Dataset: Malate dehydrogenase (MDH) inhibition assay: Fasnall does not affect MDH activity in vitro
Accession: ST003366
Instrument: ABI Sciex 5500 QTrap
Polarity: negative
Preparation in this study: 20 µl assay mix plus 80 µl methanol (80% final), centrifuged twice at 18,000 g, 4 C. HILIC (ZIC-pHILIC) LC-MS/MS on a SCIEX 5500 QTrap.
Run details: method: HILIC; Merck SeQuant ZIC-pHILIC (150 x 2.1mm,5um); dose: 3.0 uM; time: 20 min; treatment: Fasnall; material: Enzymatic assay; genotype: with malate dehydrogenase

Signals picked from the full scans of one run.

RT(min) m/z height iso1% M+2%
6.19 79.957 6.0e2 - -
6.21 120.012 3.4e4 - -
6.24 88.040 7.1e3 - -
6.35 88.040 5.8e3 - -
6.44 88.040 5.4e3 - -
6.61 88.040 6.8e3 - -
6.69 79.957 8.0e2 - -
6.72 120.012 1.5e6 - -
6.81 88.040 5.2e3 - -
6.81 128.035 2.0e3 - -
6.88 102.056 5.8e3 - -
6.89 73.033 1.8e4 - -
6.91 78.960 5.3e2 - -
6.92 408.011 8.9e1 - -
7.07 88.040 5.9e3 - -
7.07 128.035 9.2e2 - -
7.08 102.056 4.6e3 - -
7.14 120.012 4.4e4 - -
7.14 272.900 1.5e3 - -
7.17 99.009 4.8e3 - -
7.36 88.040 3.6e3 - -
7.48 78.960 1.8e2 - -
7.54 115.004 2.6e6 - -
7.54 71.014 9.4e5 - -
7.56 71.014 1.8e5 - -
7.66 120.012 5.2e2 - -
7.98 87.009 9.9e4 - -
8.00 88.040 1.5e4 - -
8.15 71.014 2.0e4 - -
8.51 408.011 1.3e2 - -
9.07 408.011 1.3e2 - -
9.40 408.011 2.2e2 - -
9.65 408.011 8.7e1 - -
10.36 408.011 8.7e1 - -
10.45 408.011 8.7e1 - -
10.52 408.011 8.7e1 - -
10.77 173.009 2.1e3 - -
12.15 156.078 6.5e1 - -
12.97 156.078 1.7e2 - -
13.02 131.083 1.7e3 - -
